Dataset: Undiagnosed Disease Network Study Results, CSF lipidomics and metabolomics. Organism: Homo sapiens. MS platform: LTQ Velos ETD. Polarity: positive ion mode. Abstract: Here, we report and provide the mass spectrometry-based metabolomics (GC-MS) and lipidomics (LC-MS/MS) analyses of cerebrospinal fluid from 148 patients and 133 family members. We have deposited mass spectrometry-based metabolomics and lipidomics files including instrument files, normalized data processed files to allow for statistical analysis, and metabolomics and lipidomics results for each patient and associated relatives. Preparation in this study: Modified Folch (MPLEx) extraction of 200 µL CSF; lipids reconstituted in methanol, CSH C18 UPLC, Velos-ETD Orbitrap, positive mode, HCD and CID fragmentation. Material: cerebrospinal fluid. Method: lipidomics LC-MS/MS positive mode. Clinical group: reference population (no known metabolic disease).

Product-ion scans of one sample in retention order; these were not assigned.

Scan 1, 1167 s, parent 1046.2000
- 994.9849;100
- 1011.0600;35
- 906.9455;13
- 1010.2003;10
- 806.6005;6
- 996.0935;3
- 1028.9137;2
- 916.2109;2
- 830.6622;2
- 987.3904;2

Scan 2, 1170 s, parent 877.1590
- 771.0243;100
- 786.9006;77
- 858.9051;47
- 844.9702;26
- 840.5283;26
- 841.5887;24
- 859.8083;22
- 788.9284;19
- 756.9870;17
- 682.8952;9

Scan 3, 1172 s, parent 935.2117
- 806.6398;100
- 807.6270;88
- 899.5872;40
- 874.8138;39
- 876.7075;39
- 877.5657;31
- 773.0879;31
- 849.6345;30
- 847.0593;26
- 747.5842;23

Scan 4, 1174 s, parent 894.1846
- 877.2288;100
- 787.0226;65
- 770.9936;40
- 876.4778;40
- 845.0948;15
- 859.1918;13
- 875.3615;8
- 861.0974;7
- 785.8486;3
- 837.6203;3

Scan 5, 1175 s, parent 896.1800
- 878.9568;100
- 789.0255;37
- 773.0157;24
- 877.6349;12
- 860.9685;11
- 879.7542;8
- 787.9482;7
- 846.9760;6
- 772.2203;4
- 863.1796;3

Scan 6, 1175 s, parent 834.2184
- 184.0732;100
- 355.0699;99
- 281.0510;46
- 341.0176;28
- 223.0635;27
- 285.0094;23
- 266.9989;21
- 299.0616;21
- 359.0283;12
- 225.0430;9

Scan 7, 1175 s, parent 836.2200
- 355.0698;100
- 184.0732;86
- 357.0674;65
- 281.0509;56
- 356.0703;44
- 223.0633;36
- 341.0173;28
- 266.9987;27
- 285.0097;25
- 282.0510;21

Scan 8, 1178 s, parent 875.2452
- 789.6135;100
- 790.5712;58
- 817.6796;18
- 816.7302;16
- 814.7019;13
- 839.5002;12
- 815.8772;9
- 857.7513;7
- 856.7965;7
- 859.3196;7

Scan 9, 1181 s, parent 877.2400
- 819.6585;100
- 818.6715;92
- 792.4307;59
- 817.3970;30
- 859.6119;18
- 860.5950;10
- 858.8441;9
- 841.6071;9
- 770.9302;9
- 787.0895;9

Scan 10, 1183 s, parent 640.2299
- 237.0328;100
- 371.0294;14
- 311.0335;14
- 385.0854;6
- 459.1202;5
- 355.0882;3
- 206.9933;3
- 369.0388;2
- 519.0330;2

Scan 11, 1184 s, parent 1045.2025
- 1011.0046;100
- 994.9584;43
- 938.9673;20
- 961.4552;20
- 745.7026;18
- 922.9183;17
- 907.0087;15
- 1027.7524;15
- 1028.8529;14
- 669.2590;11

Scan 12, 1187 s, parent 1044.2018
- 1009.1365;100
- 986.2832;75
- 936.9304;67
- 993.1014;60
- 1026.9061;53
- 928.3989;43
- 926.5095;38
- 904.9065;37
- 959.4644;37
- 1008.4886;33

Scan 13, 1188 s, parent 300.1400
- 258.8931;100
- 240.1136;97
- 239.2029;87
- 241.1667;81
- 257.1556;77
- 242.1552;69
- 243.2041;54
- 245.1038;51
- 214.8465;51
- 108.0404;40

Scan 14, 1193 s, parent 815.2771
- 796.5735;100
- 797.5767;50
- 146.9817;44
- 671.6285;17
- 756.5019;17
- 755.4942;15
- 518.7219;14
- 500.2633;14
- 768.8505;13
- 97.1235;12

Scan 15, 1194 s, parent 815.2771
- 755.5781;100
- 756.6515;86
- 797.5972;53
- 796.6496;46
- 757.5546;16
- 724.7071;15
- 779.2313;11
- 798.5816;7
- 772.6610;6
- 730.3775;6

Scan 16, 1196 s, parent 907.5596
- 607.4123;100
- 613.2686;52
- 669.3315;28
- 557.2068;26
- 369.1826;25
- 419.2560;18
- 313.1199;17
- 181.0260;9
- 551.3501;3
- 283.1093;3

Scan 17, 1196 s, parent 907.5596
- 607.4321;100
- 851.5192;26
- 669.3600;24
- 613.2993;9
- 608.2343;2

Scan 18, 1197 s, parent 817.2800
- 757.5113;100
- 758.5219;62
- 711.0641;37
- 726.9545;26
- 785.1275;13
- 799.1569;12
- 697.1055;11
- 623.0621;5
- 633.5714;3
- 634.6212;3

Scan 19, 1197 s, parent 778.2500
- 447.0397;100
- 623.4869;89
- 373.0915;79
- 448.0710;54
- 357.1206;49
- 449.1614;47
- 431.0457;45
- 371.1688;39
- 374.0456;38
- 358.0463;36

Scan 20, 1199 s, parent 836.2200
- 184.0731;100
- 449.4004;5
- 744.0952;5
- 384.0274;5
- 633.7269;4
- 97.9063;4

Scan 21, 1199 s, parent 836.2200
- 819.1187;100
- 787.2304;9
- 803.2006;9
- 817.9560;8
- 729.2661;8
- 184.0554;7
- 713.2050;7
- 776.5847;6
- 801.4199;5
- 819.9254;4

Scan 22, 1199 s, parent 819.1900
- 713.1198;100
- 759.5551;51
- 729.1685;50
- 787.2255;46
- 801.2288;42
- 699.0798;38
- 712.2397;19
- 625.0546;18
- 728.3837;15
- 760.5013;13

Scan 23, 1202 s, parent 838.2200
- 821.0788;100
- 820.0772;25
- 756.5919;23
- 791.6264;22
- 789.0268;17
- 805.1002;17
- 715.0861;17
- 803.3565;13
- 753.5518;12
- 780.6252;10

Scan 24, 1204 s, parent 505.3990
- 496.7466;100
- 487.4348;100
- 282.9847;53
- 417.0865;41
- 497.5614;40
- 447.2410;40
- 282.0993;39
- 488.3169;38
- 491.8696;38
- 281.1281;35

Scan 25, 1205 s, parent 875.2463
- 757.5897;100
- 816.6609;48
- 817.6692;39
- 756.5887;38
- 815.5461;26
- 759.7322;8
- 814.6569;7
- 857.5243;6
- 758.9233;5
- 771.4242;5

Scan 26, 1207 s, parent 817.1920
- 146.9817;100
- 478.3282;37
- 574.4873;33
- 698.4810;32
- 573.4840;23
- 552.5073;21
- 633.5239;21
- 757.5237;18
- 551.5007;18
- 697.4741;17

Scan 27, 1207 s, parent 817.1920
- 757.5275;100
- 756.5659;58
- 758.5444;47
- 711.0504;19
- 759.6184;12
- 478.3194;11
- 727.0125;10
- 785.1170;7
- 799.2273;6
- 696.9738;5

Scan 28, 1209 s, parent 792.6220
- 184.0732;100
- 478.3294;32
- 264.2681;30
- 104.1067;16
- 262.2523;5
- 774.5831;5
- 125.0000;3
- 282.2788;3

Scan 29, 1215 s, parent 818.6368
- 761.6497;100
- 639.7003;42
- 478.3713;19
- 504.4062;19
- 505.4513;17
- 657.7678;17
- 734.5651;16
- 262.3177;13
- 639.0831;12
- 801.9544;12

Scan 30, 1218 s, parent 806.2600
- 237.0792;100
- 238.0800;27
- 239.0760;26
- 311.0982;7
- 472.2503;5
- 163.0605;4
- 313.0952;2
- 312.0978;2

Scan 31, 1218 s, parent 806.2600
- 757.2030;100
- 237.0211;12
- 756.3041;11
- 239.0451;4
- 238.0969;4

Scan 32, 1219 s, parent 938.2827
- 355.0699;100
- 237.0791;70
- 341.0175;62
- 281.0510;39
- 266.9987;29
- 285.0095;25
- 359.0286;23
- 299.0612;18
- 429.0878;13
- 149.0447;12

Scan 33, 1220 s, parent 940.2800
- 355.0701;100
- 237.0792;97
- 341.0176;66
- 357.0679;52
- 356.0704;52
- 281.0511;50
- 266.9989;44
- 343.0153;33
- 285.0095;28
- 359.0289;27

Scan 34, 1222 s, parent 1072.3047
- 1037.2843;100
- 429.0098;45
- 1036.5546;44
- 503.1115;39
- 355.0042;36
- 341.0207;27
- 371.1039;18
- 280.9222;12
- 577.1473;10
- 267.0150;10

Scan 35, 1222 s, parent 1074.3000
- 1039.0370;100
- 355.0284;16
- 281.0725;12
- 1037.5963;12
- 430.1015;8
- 503.0798;7
- 428.9727;7
- 371.1649;7
- 504.1560;7
- 505.0992;6

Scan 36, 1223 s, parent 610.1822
- 355.0700;100
- 221.0843;33
- 281.0511;24
- 400.9846;17
- 285.0095;16
- 266.9990;16
- 149.0448;12
- 415.0369;11
- 299.0617;9
- 147.0656;7

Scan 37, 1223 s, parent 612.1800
- 357.0674;100
- 355.0699;60
- 356.0703;37
- 221.0842;37
- 281.0510;21
- 402.9825;20
- 223.0808;17
- 149.0447;17
- 283.0480;16
- 285.0094;15

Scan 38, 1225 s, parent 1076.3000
- 1041.1752;100
- 1040.4543;47
- 282.9763;23
- 430.2224;22
- 268.9814;18
- 354.8438;18
- 499.3391;14
- 1023.4402;14
- 341.0556;11
- 432.0826;10

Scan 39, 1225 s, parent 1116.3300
- 782.6880;100
- 723.6569;13
- 599.5693;10
- 663.7161;7
- 535.0536;7
- 781.5390;7
- 387.2132;4
- 902.7440;3

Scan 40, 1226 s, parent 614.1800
- 357.0675;100
- 359.0654;63
- 358.0676;42
- 223.0808;29
- 221.0841;27
- 356.0706;25
- 283.0483;22
- 355.0699;22
- 404.9796;18
- 287.0066;18

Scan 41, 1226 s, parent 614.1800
- 357.0581;100
- 359.0197;67
- 358.0399;50
- 356.0672;27
- 355.0796;19
- 581.1669;10
- 597.0687;6
- 283.0413;6
- 223.1151;5
- 373.0691;5

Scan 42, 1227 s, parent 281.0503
- 207.1491;100
- 263.3050;33
- 223.9959;21
- 193.1239;19
- 165.1927;11
- 150.0996;10
- 206.1608;10
- 179.1843;10
- 241.7236;9
- 238.1728;6

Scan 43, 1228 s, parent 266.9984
- 176.2285;100
- 207.0818;59
- 129.1022;53
- 252.0014;50
- 250.9482;48
- 224.9327;43
- 249.1120;38
- 122.1009;19
- 123.1197;17

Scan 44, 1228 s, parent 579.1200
- 357.0976;100
- 221.0477;73
- 417.0908;38
- 223.2050;35
- 355.0842;28
- 491.0440;27
- 222.1832;20
- 283.1168;19
- 301.1484;15
- 356.0916;13

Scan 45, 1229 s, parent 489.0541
- 400.9848;100
- 418.9956;18
- 149.0450;15
- 147.0652;8
- 401.9792;5
- 489.0539;4
- 327.9498;2
- 459.1498;2
- 483.0139;2
- 452.8095;2

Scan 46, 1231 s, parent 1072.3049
- 1037.2552;100
- 355.0201;49
- 1036.2833;27
- 429.3094;26
- 503.2228;11
- 445.1163;11
- 1035.2568;10
- 341.1274;9
- 782.4990;9
- 771.7507;7

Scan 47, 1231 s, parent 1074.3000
- 1039.2318;100
- 430.9717;54
- 357.0803;50
- 1038.3558;48
- 356.0672;45
- 354.9803;36
- 505.3126;27
- 324.9030;22
- 429.1443;22
- 280.8905;17

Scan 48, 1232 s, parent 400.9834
- 385.9541;100
- 300.2692;36
- 322.2606;34
- 383.3027;23
- 392.8422;18
- 329.0418;15
- 299.1886;14
- 235.1250;14
- 256.0196;13
- 270.8509;13

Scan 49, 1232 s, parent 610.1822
- 355.0700;100
- 221.0843;35
- 281.0511;24
- 266.9989;17
- 400.9846;17
- 285.0096;16
- 149.0448;12
- 415.0367;10
- 299.0616;9
- 147.0656;8

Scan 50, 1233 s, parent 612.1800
- 357.0674;100
- 355.0699;64
- 221.0841;38
- 356.0703;37
- 281.0509;22
- 402.9833;20
- 149.0448;17
- 283.0483;16
- 266.9985;15
- 223.0804;15

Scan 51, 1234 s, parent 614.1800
- 357.0674;100
- 359.0652;65
- 358.0673;45
- 223.0806;30
- 221.0841;26
- 283.0482;26
- 356.0706;24
- 355.0705;23
- 404.9787;16
- 222.0848;16

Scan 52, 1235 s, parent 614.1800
- 357.0369;100
- 359.0147;69
- 358.0562;46
- 356.0566;31
- 355.0640;20
- 581.0880;13
- 597.1307;8
- 223.1554;6
- 283.0411;6
- 373.1447;4

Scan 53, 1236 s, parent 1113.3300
- 1095.5648;100
- 995.6611;58
- 1028.2781;56
- 832.4536;47
- 855.5137;44
- 1054.8275;43
- 1084.6187;42
- 997.6795;42
- 779.7229;41
- 953.5167;38

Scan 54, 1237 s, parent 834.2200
- 650.5196;100
- 774.5121;42
- 146.9816;27
- 649.5153;13
- 628.5376;12
- 651.5253;7
- 773.5072;3
- 775.5187;3
- 341.3038;2

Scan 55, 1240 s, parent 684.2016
- 221.0841;100
- 149.0447;72
- 400.9848;68
- 147.0654;47
- 475.0029;40
- 341.0173;38
- 355.0697;29
- 281.0509;21
- 225.0427;18
- 239.0946;18

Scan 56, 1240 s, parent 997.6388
- 639.4381;100
- 401.2090;24
- 339.2892;21
- 245.0939;12
- 309.2786;5
- 189.0313;3
- 301.1561;2
- 701.3577;2

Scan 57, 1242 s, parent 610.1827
- 355.0700;100
- 221.0843;38
- 281.0510;27
- 266.9990;21
- 285.0095;20
- 400.9846;19
- 149.0448;14
- 299.0617;11
- 415.0370;10
- 147.0656;9

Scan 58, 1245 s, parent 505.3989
- 447.2929;100
- 163.0143;65
- 265.7714;60
- 114.1408;52
- 312.2288;50
- 313.1515;49
- 105.9775;45

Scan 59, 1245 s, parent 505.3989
- 447.2906;100
- 487.3849;71
- 496.9281;69
- 488.2972;37
- 497.5731;35
- 281.2469;22
- 449.4377;20
- 283.0959;18
- 446.3396;17
- 282.3493;15

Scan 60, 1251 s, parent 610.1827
- 355.0699;100
- 283.2631;54
- 221.0842;35
- 281.0511;25
- 266.9988;16
- 400.9844;16
- 285.0094;16
- 149.0448;11
- 299.0616;11
- 415.0367;10

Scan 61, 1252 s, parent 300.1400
- 283.1795;100
- 282.2141;45
- 171.1964;13
- 240.2038;13
- 241.2591;10
- 270.0388;7
- 186.2073;7
- 242.1252;7
- 236.2405;6
- 183.8699;5

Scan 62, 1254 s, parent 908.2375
- 355.0701;100
- 281.0511;46
- 341.0177;44
- 266.9990;27
- 285.0096;25
- 223.0637;20
- 359.0285;20
- 299.0618;19
- 429.0883;10
- 225.0430;10

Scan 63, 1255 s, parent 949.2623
- 626.5227;100
- 297.0332;93
- 146.9820;92
- 648.5701;84
- 503.3285;57
- 810.1536;56
- 604.5533;53
- 767.6795;52
- 630.5151;52
- 460.9411;51

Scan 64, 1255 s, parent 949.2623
- 933.2957;100
- 808.6345;65
- 809.6514;37
- 845.1912;37
- 931.7501;36
- 832.6492;36
- 888.5773;28
- 831.7335;26
- 863.5865;23
- 889.5435;23

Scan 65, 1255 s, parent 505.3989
- 446.2756;100
- 469.6815;76
- 378.7929;76
- 163.8678;73
- 311.2668;67
- 148.8094;63
- 144.1848;63
- 393.7209;62

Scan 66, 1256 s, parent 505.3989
- 487.4576;100
- 496.7952;100
- 447.4262;96
- 488.3849;68
- 497.4732;68
- 446.1649;46
- 491.9585;39
- 470.1297;34
- 448.4816;27
- 421.0279;25

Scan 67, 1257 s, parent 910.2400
- 355.0698;100
- 357.0679;60
- 281.0510;55
- 356.0703;42
- 341.0173;42
- 266.9987;32
- 285.0088;29
- 223.0636;25
- 343.0161;24
- 342.0171;21

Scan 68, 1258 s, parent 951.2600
- 935.1301;100
- 866.7861;71
- 866.0798;46
- 892.7280;37
- 808.7755;35
- 651.4882;34
- 893.6681;33
- 847.2369;30
- 835.6738;29
- 891.5801;27

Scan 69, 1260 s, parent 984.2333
- 846.6780;100
- 219.1744;41
- 146.9818;37
- 625.5109;37
- 253.9389;21
- 454.3727;21
- 531.4388;20
- 696.5009;20
- 334.8395;20
- 652.9390;20

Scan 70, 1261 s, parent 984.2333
- 949.0196;100
- 876.9157;66
- 933.0273;52
- 846.7089;29
- 786.9413;27
- 866.5316;20
- 966.6283;19
- 926.4665;18
- 925.5820;18
- 868.5865;16

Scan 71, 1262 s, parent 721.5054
- 663.4705;100
- 184.1326;75
- 685.5469;39
- 574.4344;24
- 481.5156;23
- 545.5129;19
- 661.4680;18
- 213.2654;16
- 551.4570;15
- 597.7048;14

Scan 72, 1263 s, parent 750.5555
- 184.0733;100
- 185.0769;23
- 186.0776;12
- 124.9996;3
- 495.2607;2

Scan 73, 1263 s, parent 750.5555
- 183.9771;100
- 185.0287;19
- 663.4208;18
- 626.5594;16
- 625.5518;9
- 664.4963;7
- 186.0651;6
- 732.4152;5
- 692.5323;4
- 364.2498;3

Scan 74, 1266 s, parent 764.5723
- 102.1275;100
- 184.0732;4

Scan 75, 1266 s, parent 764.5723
- 746.5508;100
- 663.4265;59
- 747.6360;50
- 184.0583;33
- 583.6611;22
- 378.3844;20
- 748.5807;17
- 379.3104;17
- 387.1088;14
- 380.4114;14

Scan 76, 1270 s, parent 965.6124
- 607.4114;100
- 669.3308;44
- 613.2680;43
- 608.4154;15
- 557.2065;10
- 965.6097;10
- 369.1826;9
- 907.5596;8
- 670.3368;6
- 419.2558;6

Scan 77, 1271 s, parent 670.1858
- 341.0178;100
- 355.0702;44
- 359.0285;42
- 221.0844;37
- 149.0448;20
- 429.0884;19
- 281.0512;17
- 225.0430;15
- 266.9990;13
- 285.0096;13

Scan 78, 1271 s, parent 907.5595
- 607.4130;100
- 613.2692;52
- 369.1830;30
- 557.2073;29
- 669.3321;28
- 419.2565;21
- 313.1202;20
- 608.4171;14
- 181.0263;11
- 614.2739;6

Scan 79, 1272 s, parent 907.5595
- 607.3658;100
- 851.4238;24
- 669.2759;24
- 613.2294;9

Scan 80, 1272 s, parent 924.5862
- 297.0344;100
- 298.0373;16
- 146.9814;6
- 737.5225;5
- 184.0703;4
- 650.5211;4
- 701.3495;3
- 342.3102;3
- 334.8921;3
- 161.9165;3

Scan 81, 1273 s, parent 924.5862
- 907.4867;100
- 924.5838;28
- 650.4940;27
- 296.9451;14
- 649.4183;10
- 796.5963;9
- 866.5789;7
- 766.4921;6
- 906.4177;6
- 808.4874;4

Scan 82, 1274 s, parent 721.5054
- 184.0271;100
- 185.1077;11
- 703.5806;2

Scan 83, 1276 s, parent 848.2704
- 355.0699;100
- 341.0176;46
- 281.0510;37
- 266.9990;26
- 285.0093;22
- 359.0284;19
- 299.0615;15
- 223.0636;14
- 184.0725;9
- 429.0875;8

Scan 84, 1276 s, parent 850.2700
- 355.0697;100
- 357.0671;62
- 356.0701;49
- 281.0506;44
- 341.0164;44
- 285.0089;27
- 266.9979;26
- 343.0161;23
- 223.0639;21
- 282.0505;19

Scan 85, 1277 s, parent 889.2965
- 184.0734;100
- 604.2702;18
- 506.3562;15
- 528.3452;15
- 529.3451;13
- 870.6217;8
- 507.3603;7
- 605.2624;6
- 595.9466;6
- 871.6264;5

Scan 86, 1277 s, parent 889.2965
- 604.2507;100
- 506.3625;76
- 850.6575;50
- 605.3174;47
- 831.6660;36
- 851.6121;33
- 870.7283;27
- 871.5757;27
- 507.4177;25
- 852.6964;25

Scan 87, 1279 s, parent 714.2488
- 237.0415;100
- 311.0733;15
- 371.0702;14
- 355.0373;7
- 445.1069;6
- 385.0744;6
- 207.0290;6
- 459.1048;6
- 533.1473;3
- 607.1893;3

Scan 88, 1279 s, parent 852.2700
- 373.0704;100
- 447.1736;90
- 357.0159;72
- 792.6282;72
- 767.6527;65
- 448.0804;51
- 449.0906;45
- 371.0954;44
- 446.1437;43
- 793.5804;43

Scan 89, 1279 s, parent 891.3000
- 832.6392;100
- 853.0418;93
- 873.1046;83
- 831.6293;82
- 802.8555;76
- 283.2348;71
- 806.6171;60
- 835.5735;51
- 833.6898;39
- 787.6160;35

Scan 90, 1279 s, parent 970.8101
- 670.6631;100
- 614.2755;46
- 670.3409;27
- 671.6669;21
- 558.2129;19
- 482.5067;13
- 615.2801;12
- 370.1888;12
- 369.1827;10
- 314.1263;8

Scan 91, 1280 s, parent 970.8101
- 670.6628;100
- 670.0409;37
- 914.7462;22
- 614.2700;10
- 913.9844;6

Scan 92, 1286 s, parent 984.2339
- 876.9770;100
- 787.1041;30
- 966.6538;18
- 965.6871;18
- 283.2984;17
- 926.5805;16
- 771.0128;16
- 967.2952;15
- 899.6584;15
- 768.7626;13

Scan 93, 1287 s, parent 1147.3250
- 1113.1161;100
- 429.1805;24
- 354.9928;21
- 1111.7880;16
- 431.1629;14
- 503.2177;14
- 505.0482;14
- 356.0509;9
- 430.0417;7
- 342.0540;5

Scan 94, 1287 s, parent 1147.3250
- 1112.3163;100
- 429.1602;45
- 1111.6698;37
- 355.2026;29
- 430.1052;23
- 503.1973;19
- 1111.0647;19
- 356.0987;17
- 341.1476;15
- 504.1628;10

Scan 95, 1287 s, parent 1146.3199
- 1111.2954;100
- 429.0511;70
- 355.1063;47
- 1110.4579;44
- 503.1342;29
- 341.0941;24
- 281.0596;13
- 1109.2926;11
- 577.1769;10
- 371.1030;9

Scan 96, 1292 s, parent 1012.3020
- 237.0792;100
- 355.0699;100
- 341.0175;85
- 281.0510;61
- 356.0705;56
- 266.9987;47
- 285.0098;44
- 342.0175;39
- 359.0289;33
- 149.0447;28

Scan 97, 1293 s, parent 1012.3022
- 355.0698;100
- 237.0792;72
- 341.0173;64
- 281.0508;53
- 266.9988;36
- 285.0093;30
- 359.0283;28
- 299.0613;21
- 149.0450;19
- 429.0872;12

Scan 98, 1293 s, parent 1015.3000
- 966.2355;100
- 431.0975;36
- 429.0545;34
- 504.0898;34
- 430.0724;32
- 505.0822;31
- 980.2590;30
- 965.4133;29
- 506.1090;25
- 355.0657;25

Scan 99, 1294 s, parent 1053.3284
- 1035.5233;100
- 965.0102;82
- 831.0516;51
- 995.2435;48
- 1015.6133;46
- 937.6945;34
- 794.8746;32
- 1023.5784;31
- 751.1899;30
- 894.6061;27

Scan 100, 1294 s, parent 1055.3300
- 997.4101;100
- 970.7356;64
- 791.0414;44
- 951.2217;43
- 816.7942;40
- 1037.6038;37
- 967.0726;37
- 823.7017;32
- 937.6859;27
- 796.5518;24
